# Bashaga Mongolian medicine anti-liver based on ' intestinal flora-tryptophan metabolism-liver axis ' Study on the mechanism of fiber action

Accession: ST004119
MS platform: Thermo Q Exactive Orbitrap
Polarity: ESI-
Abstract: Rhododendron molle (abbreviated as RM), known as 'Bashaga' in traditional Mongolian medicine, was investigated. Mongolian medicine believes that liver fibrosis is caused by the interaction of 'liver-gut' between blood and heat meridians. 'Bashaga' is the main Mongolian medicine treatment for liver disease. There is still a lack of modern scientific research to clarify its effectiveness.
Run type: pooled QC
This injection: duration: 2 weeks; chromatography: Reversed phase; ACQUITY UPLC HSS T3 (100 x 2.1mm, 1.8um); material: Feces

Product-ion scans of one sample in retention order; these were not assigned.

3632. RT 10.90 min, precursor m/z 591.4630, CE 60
53.3051:14 61.9869:29 62.2776:14 64.1219:12 75.6709:16 92.3426:100 147.5499:15 225.3249:16 509.8875:18 521.1172:16

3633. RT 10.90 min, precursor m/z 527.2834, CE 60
52.9162:2 61.9870:3 87.9066:2 96.9585:3 99.9244:48 100.9322:25 115.9194:100 116.9197:3 116.9272:12 128.0126:2 518.1961:3 521.1024:3

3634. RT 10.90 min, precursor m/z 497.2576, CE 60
96.9588:15 99.9244:100 115.9122:10 115.9190:68 116.9271:85 264.7977:11

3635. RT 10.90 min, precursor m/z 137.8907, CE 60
93.0331:31 99.9245:100 100.9245:36 101.9226:18 137.8901:22

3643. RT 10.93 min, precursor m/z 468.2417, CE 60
70.0405:10 99.9242:89 100.9320:15 104.9814:10 111.9636:11 115.9195:100 116.9270:24 354.2052:11

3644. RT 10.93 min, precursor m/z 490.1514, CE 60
61.9328:6 90.8972:6 99.9244:100 115.9195:12 116.9269:59 449.8303:6

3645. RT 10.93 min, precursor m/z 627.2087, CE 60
61.9868:4 99.9243:100 200.0983:3 225.9102:3 285.1948:3 467.2863:3 475.4375:3 588.4756:4

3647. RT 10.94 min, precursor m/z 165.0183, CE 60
50.9718:48 51.2395:51 61.9868:100 80.5845:54 84.3313:50 86.8485:46 90.9160:49 119.5049:46

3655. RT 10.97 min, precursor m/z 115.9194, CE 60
99.9244:100 100.9245:8 115.9194:10

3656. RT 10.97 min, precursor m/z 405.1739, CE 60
61.9869:6 91.9945:6 99.9243:100 115.9193:8 116.9270:77 386.1548:7

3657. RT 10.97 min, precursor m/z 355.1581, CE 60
61.9869:10 99.9245:72 100.9320:3 115.9193:14 116.9273:100 117.9277:5 251.0850:3

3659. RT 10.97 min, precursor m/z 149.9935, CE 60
61.9868:4 81.9966:3 115.9194:5 118.8984:100

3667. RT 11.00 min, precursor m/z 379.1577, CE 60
99.9242:64 104.0663:15 116.9271:64 119.0488:86 183.0112:100 294.0494:16

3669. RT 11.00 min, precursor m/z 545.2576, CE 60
61.9869:9 66.0402:5 80.0261:5 99.9244:100 100.9244:6 100.9314:6 115.1309:6 115.9194:9 116.9273:23 247.3000:6 261.2693:7 446.7769:7 481.5437:6

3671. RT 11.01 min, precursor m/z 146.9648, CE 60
61.9869:100

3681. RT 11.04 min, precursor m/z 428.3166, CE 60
52.5583:74 53.9354:61 61.9866:69 62.4823:68 78.4253:84 128.3599:83 163.2519:100 178.5502:99 329.2392:80

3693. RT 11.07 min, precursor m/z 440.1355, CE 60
61.9869:5 62.0852:2 99.9244:74 100.9241:4 115.9193:18 116.9272:100 117.9276:4

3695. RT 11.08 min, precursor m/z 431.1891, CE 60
61.9870:2 81.9509:2 99.9244:100 100.9320:4 115.9193:15 116.9271:63 172.2141:3 184.9128:3 265.8129:4

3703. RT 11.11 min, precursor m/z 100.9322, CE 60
83.9293:10 100.9322:100

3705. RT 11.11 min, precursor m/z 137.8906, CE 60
93.0332:9 99.9244:100 100.9245:39 101.9229:17 101.9287:3 137.8905:15

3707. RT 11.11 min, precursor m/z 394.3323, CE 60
73.9935:100 99.9243:78 142.1103:80 170.9957:83 189.8484:77 295.2108:71 302.2673:100

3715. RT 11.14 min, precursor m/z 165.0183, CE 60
61.9870:63 66.0083:100 78.0893:65 79.1948:71 95.6733:69 105.7416:66 154.4655:63

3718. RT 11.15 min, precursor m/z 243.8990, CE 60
61.9869:100

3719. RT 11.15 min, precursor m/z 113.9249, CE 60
97.9300:100 113.9250:19

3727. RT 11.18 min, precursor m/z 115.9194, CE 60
99.9244:100 100.9245:8 115.9194:12

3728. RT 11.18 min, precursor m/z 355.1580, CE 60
99.9243:98 100.9246:5 100.9320:7 115.9195:15 116.9272:100 117.9272:7

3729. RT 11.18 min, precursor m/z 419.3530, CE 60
56.0450:53 59.0114:53 81.0329:91 89.0597:58 157.9473:70 244.9014:65 419.3523:100

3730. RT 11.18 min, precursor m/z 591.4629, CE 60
61.9867:100 67.9336:51 105.1041:73 353.0252:72 521.1012:71

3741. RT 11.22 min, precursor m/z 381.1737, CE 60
99.9243:94 100.9245:6 100.9321:7 115.9193:22 116.9272:100 117.9273:6

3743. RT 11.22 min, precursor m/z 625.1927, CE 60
61.9867:2 99.9244:100
